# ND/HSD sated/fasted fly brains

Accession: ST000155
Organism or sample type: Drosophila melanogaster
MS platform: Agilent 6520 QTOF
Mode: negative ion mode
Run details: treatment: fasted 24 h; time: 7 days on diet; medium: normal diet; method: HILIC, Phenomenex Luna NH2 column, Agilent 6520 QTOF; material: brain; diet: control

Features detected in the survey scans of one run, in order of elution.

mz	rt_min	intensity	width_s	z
700.518	1.87	2.2e3	5	1
686.482	1.87	2.1e3	6	-
657.494	1.87	1.7e3	11	1
575.488	1.87	1.5e3	6	-
685.525	1.87	1.5e3	13	-
188.938	1.87	1.4e3	25	-
330.225	1.87	1.4e3	6	-
720.486	1.87	1.3e3	8	-
826.531	1.87	1.2e3	5	-
722.486	1.87	1.2e3	15	-
828.567	1.87	9.3e2	10	1
177.038	1.87	8.6e2	9	-
734.485	1.87	7.7e2	9	-
579.344	1.87	7.7e2	12	-
679.316	1.87	7.0e2	9	-
702.541	1.88	2.4e3	15	1
631.487	1.88	1.7e3	10	-
725.511	1.88	1.2e3	17	-
765.529	1.88	1.1e3	8	-
204.912	1.88	8.6e2	37	-
633.494	1.88	7.4e2	9	-
598.514	1.90	2.2e3	8	-
254.959	1.90	8.8e2	11	-
824.532	1.90	7.3e2	9	-
275.105	1.90	6.9e2	9	-
284.266	1.92	1.3e3	4	-
540.269	1.92	7.3e2	22	-
622.545	1.92	7.0e2	12	-
800.504	1.92	6.9e2	17	-
210.915	1.93	1.4e3	59	-
653.563	1.93	1.0e3	8	-
597.337	1.93	7.0e2	23	-
595.541	1.95	2.5e3	27	-
654.575	1.95	1.3e3	8	-
134.973	1.95	1.2e3	40	-
60.018	1.95	8.5e2	43	-
268.979	1.95	7.8e2	23	-
176.982	1.97	1.8e3	20	-
193.050	1.97	1.3e3	14	-
507.488	1.97	8.6e2	26	-
637.586	1.97	7.2e2	16	-
596.333	1.98	1.5e3	21	-
389.275	2.00	1.7e3	6	-
594.508	2.00	8.4e2	14	-
570.469	2.02	1.8e3	31	-
723.495	2.02	1.6e3	37	-
138.941	2.02	1.4e3	24	-
795.563	2.02	1.4e3	18	-
508.475	2.02	1.4e3	24	-
562.511	2.02	1.4e3	21	-
585.510	2.02	1.3e3	23	-
334.235	2.02	1.0e3	8	-
679.549	2.02	9.3e2	25	-
201.126	2.02	9.2e2	31	-
805.569	2.02	7.7e2	7	-
270.883	2.02	7.1e2	7	-
626.555	2.03	2.4e3	28	-
313.079	2.03	1.7e3	24	-
338.272	2.03	1.4e3	15	-
414.290	2.03	1.4e3	27	-
122.967	2.03	1.4e3	34	-
543.463	2.03	1.3e3	27	-
576.494	2.03	1.1e3	18	-
655.576	2.03	1.1e3	12	-
342.289	2.03	9.7e2	8	-
615.535	2.03	9.0e2	28	-
586.510	2.03	8.5e2	28	-
409.208	2.03	8.3e2	7	-
746.562	2.03	8.2e2	8	-
114.925	2.03	7.8e2	35	-
784.560	2.03	7.2e2	14	-
476.947	2.03	6.9e2	11	-
652.601	2.05	2.4e3	26	-
253.037	2.05	1.5e3	41	-
693.449	2.05	1.1e3	22	-
588.486	2.05	9.3e2	24	-
268.982	2.05	8.8e2	4	-
768.538	2.05	8.6e2	7	-
94.981	2.05	8.3e2	28	-
306.206	2.05	7.5e2	20	-
580.530	2.05	7.0e2	26	-
223.028	2.07	2.5e3	51	-
366.337	2.07	2.4e3	27	-
598.508	2.07	2.2e3	18	-
613.540	2.07	1.7e3	20	-
156.950	2.07	1.6e3	46	-
524.275	2.07	1.3e3	22	-
424.331	2.07	1.2e3	31	-
534.487	2.07	1.2e3	24	-
614.536	2.07	1.2e3	24	-
313.256	2.07	1.1e3	20	-
358.291	2.07	9.7e2	10	-
337.213	2.07	8.3e2	43	-
802.564	2.07	8.2e2	25	-
657.482	2.07	7.8e2	17	-
308.222	2.08	2.1e3	32	-
575.490	2.08	1.9e3	27	-
165.040	2.08	1.9e3	27	-
581.345	2.08	1.6e3	19	-
545.456	2.08	1.3e3	22	-
784.578	2.08	1.2e3	19	-
590.491	2.08	1.2e3	20	-
269.032	2.08	1.0e3	36	-
828.582	2.08	9.1e2	18	-
605.519	2.08	8.5e2	11	-
672.465	2.08	8.3e2	8	-
698.485	2.10	1.9e3	18	-
378.219	2.10	1.8e3	29	-
284.271	2.10	1.6e3	14	-
355.168	2.10	1.2e3	30	-
373.274	2.10	1.2e3	20	-
823.588	2.10	1.1e3	19	-
567.539	2.10	1.1e3	16	-
311.238	2.10	1.0e3	8	-
616.512	2.10	9.9e2	31	-
211.047	2.10	8.4e2	14	-
358.285	2.10	8.1e2	9	-
796.567	2.10	8.1e2	7	-
351.243	2.10	8.0e2	9	-
732.528	2.10	7.6e2	9	-
554.515	2.10	7.2e2	15	-
227.201	2.12	2.0e3	43	-
832.590	2.12	1.9e3	28	1
758.569	2.12	1.6e3	37	1
654.582	2.12	1.2e3	20	-
577.563	2.12	1.0e3	16	-
549.538	2.12	9.8e2	17	-
757.573	2.12	9.4e2	16	-
770.573	2.12	8.3e2	20	-
696.461	2.12	8.3e2	15	-
732.513	2.12	8.2e2	12	-
226.146	2.12	7.4e2	9	-
277.224	2.13	2.3e3	31	-
355.263	2.13	2.2e3	9	-
170.118	2.13	1.7e3	37	-
711.305	2.13	1.7e3	22	-
806.565	2.13	1.3e3	18	-
655.565	2.13	1.2e3	10	-
315.271	2.13	1.2e3	27	-
724.496	2.13	9.8e2	14	-
401.271	2.13	9.8e2	23	-
588.478	2.13	9.1e2	8	-
675.493	2.13	7.9e2	8	-
856.568	2.13	7.7e2	21	-
371.072	2.13	7.7e2	32	-
446.202	2.13	7.4e2	44	-
609.554	2.13	7.3e2	22	-
350.239	2.15	2.2e3	11	-
544.451	2.15	2.0e3	34	-
673.477	2.15	1.6e3	40	1
782.566	2.15	1.2e3	25	-
854.556	2.15	1.1e3	35	-
375.286	2.15	1.0e3	19	-
770.560	2.15	8.3e2	9	-
780.547	2.15	8.2e2	22	-
359.226	2.15	7.9e2	9	-
241.216	2.15	7.8e2	27	-
331.228	2.15	7.3e2	12	-
176.065	2.17	2.2e3	12	-
206.162	2.17	1.5e3	36	-
725.510	2.17	1.4e3	20	-
256.236	2.17	1.2e3	42	-
333.233	2.17	1.2e3	29	-
215.139	2.17	1.0e3	27	-
860.603	2.17	9.5e2	17	-
409.214	2.17	9.2e2	4	-
367.339	2.17	8.4e2	16	-
618.520	2.17	8.2e2	13	1
796.554	2.17	7.0e2	21	-
389.264	2.18	2.1e3	17	1
756.563	2.18	2.0e3	27	-
671.465	2.18	1.9e3	24	1
385.176	2.18	1.6e3	9	-
338.272	2.18	1.3e3	7	-
352.247	2.18	1.3e3	19	-
219.174	2.18	1.2e3	29	-
804.569	2.18	1.2e3	24	-
654.574	2.18	1.1e3	8	-
724.505	2.18	9.8e2	25	-
187.116	2.18	9.5e2	13	-
712.313	2.18	8.5e2	21	-
210.148	2.18	8.4e2	32	-
338.324	2.20	9.9e2	14	-
346.219	2.22	1.8e3	22	-
858.586	2.22	1.0e3	18	-
311.239	2.22	9.2e2	11	-
401.278	2.22	8.6e2	11	-
366.230	2.22	8.5e2	23	-
299.262	2.22	8.4e2	21	-
645.460	2.22	7.2e2	11	-
445.198	2.23	2.3e3	46	-
391.250	2.23	2.0e3	11	-
388.271	2.23	1.5e3	17	-
302.282	2.23	1.4e3	27	-
399.252	2.23	7.8e2	7	-
159.081	2.23	7.7e2	10	-
423.156	2.25	1.2e3	34	-
310.307	2.25	1.1e3	17	-
375.294	2.25	8.5e2	7	-
303.203	2.27	7.5e2	20	-
199.161	2.28	2.0e3	16	-
392.204	2.28	7.1e2	7	-
334.235	2.30	1.6e3	22	-
358.289	2.30	8.6e2	6	-
158.125	2.33	7.5e2	10	-
123.011	2.35	1.9e3	25	-
270.881	2.37	8.6e2	32	-
165.042	2.40	1.2e3	13	-
386.253	2.40	1.0e3	14	-
395.219	2.42	1.4e3	23	-
253.034	2.42	1.0e3	7	-
326.235	2.42	1.0e3	45	-
284.273	2.42	1.0e3	16	-
316.246	2.42	8.5e2	11	-
390.258	2.42	7.4e2	23	-
364.222	2.43	1.9e3	26	-
362.208	2.43	1.7e3	13	-
374.284	2.43	1.5e3	14	-
149.004	2.43	1.1e3	14	-
388.266	2.43	1.1e3	7	-
135.009	2.43	1.1e3	31	-
366.227	2.43	1.0e3	11	-
209.068	2.43	9.4e2	13	-
598.511	2.43	8.8e2	9	-
193.057	2.43	8.3e2	7	-
375.280	2.43	7.1e2	9	-
185.154	2.43	7.1e2	17	-
186.973	2.45	2.2e3	34	-
385.179	2.45	2.0e3	34	-
178.086	2.45	2.0e3	15	-
375.208	2.45	1.3e3	38	-
380.222	2.45	1.2e3	37	-
366.338	2.45	1.1e3	9	-
211.047	2.45	1.1e3	10	-
130.088	2.45	9.2e2	14	-
340.231	2.47	8.5e2	6	-
336.897	2.47	7.8e2	10	-
447.131	2.47	7.4e2	17	-
208.133	2.47	7.1e2	25	-
714.508	2.48	1.6e3	13	-
324.224	2.48	1.1e3	10	-
352.243	2.48	1.0e3	23	-
292.889	2.48	9.0e2	9	-
115.076	2.50	2.3e3	18	-
328.249	2.50	2.3e3	14	-
391.202	2.50	1.7e3	7	-
232.922	2.50	1.4e3	27	-
168.962	2.50	1.3e3	26	-
380.216	2.50	1.1e3	19	-
200.143	2.50	9.8e2	9	-
445.206	2.50	9.7e2	7	-
344.233	2.50	7.7e2	11	-
867.002	2.50	7.2e2	23	-
171.138	2.52	2.5e3	33	-
211.135	2.52	1.4e3	11	-
181.135	2.52	1.2e3	17	-
179.075	2.52	1.1e3	14	-
158.123	2.52	9.0e2	15	-
241.218	2.52	7.0e2	26	-
212.075	2.53	1.8e3	18	-
239.058	2.53	1.1e3	11	-
208.070	2.53	1.0e3	12	-
174.954	2.55	1.8e3	15	-
258.919	2.55	9.8e2	13	-
373.276	2.55	9.7e2	7	-
112.986	2.55	9.4e2	14	-
200.137	2.55	8.4e2	12	-
129.091	2.57	1.6e3	22	-
727.991	2.57	1.4e3	18	-
691.976	2.57	1.3e3	26	-
482.328	2.57	1.3e3	9	-
161.027	2.57	1.1e3	16	-
1031.980	2.57	1.0e3	26	-
1010.025	2.57	9.3e2	17	-
994.028	2.57	8.5e2	22	-
866.008	2.57	7.7e2	17	-
730.567	2.57	7.1e2	8	-
827.984	2.57	7.0e2	16	-
236.177	2.58	1.4e3	8	-
369.241	2.58	1.2e3	8	-
158.085	2.58	1.0e3	16	-
939.997	2.58	8.5e2	21	-
706.997	2.58	8.2e2	22	-
832.591	2.60	1.1e3	7	-
278.175	2.62	2.4e3	7	-
697.480	2.62	1.9e3	8	-
699.495	2.62	1.6e3	8	-
756.571	2.62	1.6e3	10	-
671.466	2.62	1.3e3	12	-
762.530	2.62	1.1e3	6	1
695.461	2.62	1.0e3	10	-
855.981	2.62	1.0e3	14	-
782.570	2.62	7.3e2	9	1
849.601	2.62	7.0e2	6	-
794.013	2.62	7.0e2	15	-
764.531	2.63	2.2e3	7	1
838.557	2.63	1.8e3	6	1
812.539	2.63	1.7e3	11	1
151.039	2.63	1.6e3	12	-
830.595	2.63	1.2e3	6	-
317.220	2.63	1.1e3	5	-
768.532	2.63	1.0e3	10	1
828.569	2.63	9.8e2	6	-
803.560	2.63	8.1e2	5	-
429.332	2.63	7.9e2	5	-
183.148	2.63	7.7e2	11	-
806.567	2.63	7.3e2	7	-
401.300	2.65	1.7e3	5	1
826.548	2.65	8.5e2	7	-
852.545	2.65	7.8e2	10	1
506.323	2.67	1.7e3	6	-
457.233	2.67	1.1e3	7	-
518.321	2.67	9.3e2	4	-
460.256	2.67	9.1e2	5	-
566.347	2.67	9.1e2	7	-
854.558	2.67	7.8e2	10	-
133.051	2.67	7.4e2	10	-
504.309	2.68	2.3e3	7	-
409.234	2.68	2.3e3	5	-
526.314	2.68	2.2e3	6	1
616.327	2.68	1.9e3	7	1
530.296	2.68	1.7e3	7	-
480.309	2.68	1.6e3	6	-
590.312	2.68	1.6e3	7	1
230.093	2.68	1.1e3	11	-
227.201	2.68	1.0e3	12	-
429.203	2.68	1.0e3	8	-
550.312	2.68	9.8e2	6	-
492.308	2.68	9.5e2	6	-
152.994	2.68	9.0e2	5	-
279.246	2.70	2.3e3	9	-
515.307	2.70	1.3e3	10	-
455.217	2.70	1.2e3	7	-
459.251	2.70	1.2e3	6	-
431.218	2.70	7.9e2	7	-
194.081	2.72	1.1e3	10	-
352.852	2.72	8.7e2	8	-
324.221	2.72	7.5e2	5	-
319.155	2.73	7.3e2	16	-
388.815	2.73	7.3e2	18	-
687.542	2.75	1.2e3	18	-
134.044	2.75	7.7e2	8	-
688.522	2.75	7.3e2	6	-
784.493	2.77	1.3e3	6	-
254.906	2.77	1.1e3	20	-
215.049	2.77	7.7e2	7	-
237.096	2.77	6.9e2	15	-
210.913	2.78	1.4e3	30	-
623.570	2.78	1.2e3	11	-
651.602	2.78	1.0e3	12	1
810.541	2.82	1.4e3	8	-
270.880	2.83	1.5e3	57	-
826.518	2.85	1.3e3	13	1
824.519	2.85	1.2e3	13	-
752.544	2.85	9.2e2	11	-
804.488	2.85	7.4e2	8	1
676.526	2.87	1.6e3	8	1
466.329	2.87	7.7e2	4	-
816.476	2.87	7.6e2	9	-
825.511	2.87	7.3e2	9	-
1042.039	2.87	7.1e2	37	-
253.216	2.88	1.2e3	9	-
762.498	2.88	7.4e2	6	-
696.499	2.88	7.0e2	6	-
674.510	2.90	1.9e3	9	-
798.496	2.90	1.3e3	14	1
232.920	2.90	1.0e3	7	-
796.486	2.90	7.9e2	14	-
797.506	2.90	7.5e2	6	-
684.462	2.92	1.4e3	6	-
800.491	2.93	1.7e3	12	1
822.501	2.93	9.1e2	13	1
176.982	2.98	1.5e3	31	-
199.167	2.98	1.0e3	17	-
635.408	3.02	1.4e3	5	1
697.306	3.03	9.5e2	7	-
138.941	3.03	9.3e2	22	-
651.606	3.03	7.1e2	18	-
473.304	3.05	2.1e3	8	1
235.180	3.05	1.9e3	30	-
284.266	3.05	8.1e2	12	-
352.855	3.05	7.2e2	27	-
709.527	3.07	2.2e3	12	-
611.398	3.07	2.0e3	8	1
279.247	3.07	8.6e2	12	-
635.403	3.07	7.8e2	7	-
296.258	3.07	6.9e2	16	-
176.983	3.08	1.6e3	35	-
254.957	3.08	8.1e2	22	-
174.954	3.10	1.6e3	24	-
210.915	3.10	1.5e3	12	-
609.383	3.10	1.1e3	11	1
282.273	3.13	9.0e2	26	-
697.471	3.13	7.5e2	12	-
681.494	3.15	1.8e3	17	1
176.047	3.15	1.6e3	18	-
227.202	3.15	8.4e2	26	-
581.350	3.15	7.2e2	11	-
199.170	3.17	9.7e2	39	-
177.038	3.17	9.5e2	16	-
